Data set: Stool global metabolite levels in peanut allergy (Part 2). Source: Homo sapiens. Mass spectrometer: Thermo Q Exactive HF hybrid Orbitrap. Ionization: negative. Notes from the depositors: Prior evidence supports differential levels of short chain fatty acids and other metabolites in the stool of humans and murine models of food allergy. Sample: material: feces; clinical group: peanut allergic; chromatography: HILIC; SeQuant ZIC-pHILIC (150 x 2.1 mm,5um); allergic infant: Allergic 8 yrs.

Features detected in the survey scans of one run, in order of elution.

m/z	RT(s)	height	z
156.9425	823	7.2e4	-
89.0385	823	5.8e4	-
94.9961	823	3.9e4	-
225.0512	825	7.8e4	-
129.0551	828	3.9e4	-
225.0402	829	2.2e5	-
114.0552	829	1.1e5	-
102.0551	829	7.7e4	-
91.0389	829	5.3e4	-
103.0392	829	4.2e4	-
89.0080	831	5.6e4	-
175.0356	833	7.6e4	-
101.0234	833	5.5e4	-
162.9595	833	5.1e4	-
89.0385	834	5.9e4	-
111.0191	834	5.6e4	-
76.9689	836	4.7e4	-
213.0070	837	1.7e5	1
95.9791	839	8.8e4	1
134.9605	839	5.7e4	-
140.9650	840	4.3e4	-
143.1071	842	1.5e5	-
115.0756	842	1.0e5	-
122.9668	844	1.3e5	-
275.0886	845	1.5e5	1
133.0136	845	4.8e4	-
93.0004	845	3.7e4	-
114.0552	846	1.1e5	-
87.0078	848	6.7e4	-
140.9650	848	5.1e4	1
222.9145	848	4.9e4	-
146.9653	849	1.1e5	-
89.0385	849	6.1e4	-
134.9604	849	4.9e4	-
91.0388	849	4.8e4	-
96.9763	849	3.9e4	-
166.9569	850	1.5e5	-
156.9426	850	1.0e5	-
164.0711	850	5.3e4	-
103.0391	850	4.4e4	-
203.0557	853	2.4e5	1
102.0551	853	7.9e4	-
91.0389	853	4.9e4	-
94.9632	856	3.8e4	-
172.9574	857	1.4e5	-
203.1033	857	8.5e4	1
131.0706	857	8.5e4	-
105.9351	857	3.8e4	-
228.9315	858	6.9e4	-
162.9595	858	6.3e4	-
188.9389	860	1.6e5	-
89.0083	860	5.9e4	-
103.0391	860	4.6e4	-
93.0179	860	3.8e4	-
111.0191	861	5.5e4	-
89.0086	861	4.9e4	-
129.0550	861	3.9e4	-
114.0552	862	9.8e4	-
168.9807	866	4.0e4	-
89.0383	869	5.8e4	-
236.0230	869	5.5e4	-
117.0548	869	4.3e4	-
96.9763	871	3.9e4	-
89.0387	873	5.5e4	-
94.9631	874	3.9e4	-
171.1385	875	4.7e4	-
89.0382	877	5.1e4	-
105.9350	877	4.0e4	-
89.0080	878	5.6e4	-
129.0549	878	4.4e4	-
122.9667	880	9.4e4	-
102.0550	883	6.0e4	-
92.0206	883	4.8e4	-
93.0003	883	4.6e4	-
98.0236	883	3.9e4	-
101.0234	884	5.7e4	-
246.0616	886	7.4e4	1
134.9604	886	5.9e4	-
161.0450	886	3.9e4	-
128.0346	886	3.7e4	-
117.0549	887	3.9e4	-
235.9533	888	4.8e4	-
852.2983	890	2.2e5	1
111.0190	890	4.9e4	-
94.9627	890	3.7e4	-
276.0723	892	9.2e4	-
96.9762	894	1.0e5	-
89.0389	894	5.4e4	-
117.0549	895	4.0e4	-
96.9420	896	1.1e5	-
278.0339	896	8.6e4	-
103.0391	896	5.2e4	-
129.0549	896	4.7e4	-
98.9548	898	2.8e5	-
318.9973	898	1.5e5	1
111.0192	898	5.6e4	-
171.1385	898	5.0e4	-
174.9368	898	4.3e4	-
260.8731	898	4.2e4	-
180.9419	898	4.1e4	-
152.9168	898	3.8e4	-
216.9090	899	2.3e5	-
143.1071	899	1.4e5	1
238.8909	899	5.5e4	-
134.9605	899	5.5e4	-
232.0458	899	4.9e4	-
196.9226	899	4.5e4	-
115.0393	899	4.2e4	-
168.9629	900	1.9e5	-
158.9339	900	1.3e5	-
161.0450	900	3.8e4	-
111.0078	901	8.8e4	-
129.0185	901	6.6e4	-
96.9763	904	9.1e4	-
335.1571	904	4.3e4	1
189.0400	905	1.5e5	1
114.0552	905	8.2e4	-
89.0384	905	6.2e4	-
102.0550	905	5.7e4	-
224.9059	905	5.3e4	-
92.0206	907	5.2e4	-
103.0390	908	4.8e4	-
146.9652	912	6.2e4	-
111.0191	912	4.9e4	-
205.0349	914	2.7e5	1
89.0387	914	6.3e4	-
89.0084	914	6.1e4	-
162.9594	916	7.5e4	-
101.0234	916	5.6e4	-
93.0002	916	4.2e4	-
122.9667	918	8.7e4	-
89.0381	918	5.9e4	-
218.9882	918	4.3e4	-
75.0076	918	4.1e4	-
117.0184	920	2.7e5	-
146.0452	920	9.5e4	-
131.0342	920	8.5e4	-
117.0549	920	4.1e4	-
197.0060	921	1.1e5	-
115.0755	921	1.0e5	-
87.0077	921	9.9e4	-
164.0711	921	6.2e4	-
174.9826	922	2.0e5	1
180.9573	922	4.6e4	-
128.0346	922	4.6e4	-
122.9667	924	1.0e5	-
102.0551	924	5.7e4	-
98.0237	924	4.9e4	-
105.9351	924	4.5e4	-
114.0552	925	7.0e4	-
89.0081	925	6.8e4	-
111.0191	925	5.1e4	-
123.9013	925	4.1e4	-
94.9626	927	4.0e4	-
180.9575	929	4.4e4	1
103.0391	930	4.5e4	-
134.9604	937	6.7e4	-
89.0385	937	6.3e4	-
195.5237	938	3.7e4	-
93.0003	939	5.3e4	-
103.0391	939	4.6e4	-
122.9667	942	1.4e5	-
96.9764	942	3.8e4	-
117.0549	942	3.7e4	-
157.1228	943	1.3e5	1
129.0549	943	4.3e4	-
117.0185	944	1.5e5	-
147.0292	944	1.5e5	-
114.0551	944	8.3e4	-
89.0083	944	6.3e4	-
94.9629	944	4.0e4	-
105.9350	947	4.7e4	-
89.0388	948	5.6e4	-
114.0552	953	7.1e4	-
89.0384	953	6.2e4	-
117.0548	953	4.0e4	-
121.0287	960	1.6e5	-
103.0391	961	4.7e4	-
307.1510	961	4.6e4	1
147.0293	961	4.2e4	-
101.0234	962	5.7e4	-
122.9668	965	1.4e5	-
94.9631	965	3.8e4	-
134.9604	967	7.0e4	-
89.0387	967	6.5e4	-
89.0078	969	4.5e4	-
129.0550	969	4.4e4	-
94.9626	970	3.8e4	-
103.0391	973	4.1e4	-
128.0347	973	3.8e4	-
117.0548	974	4.7e4	-
89.0383	979	6.4e4	-
197.0087	980	2.2e5	1
96.9764	980	3.8e4	-
89.0385	984	6.3e4	-
129.0550	984	4.0e4	-
89.0079	988	6.0e4	-
91.0389	989	5.8e4	-
281.1076	991	1.0e5	1
117.0184	991	6.6e4	-
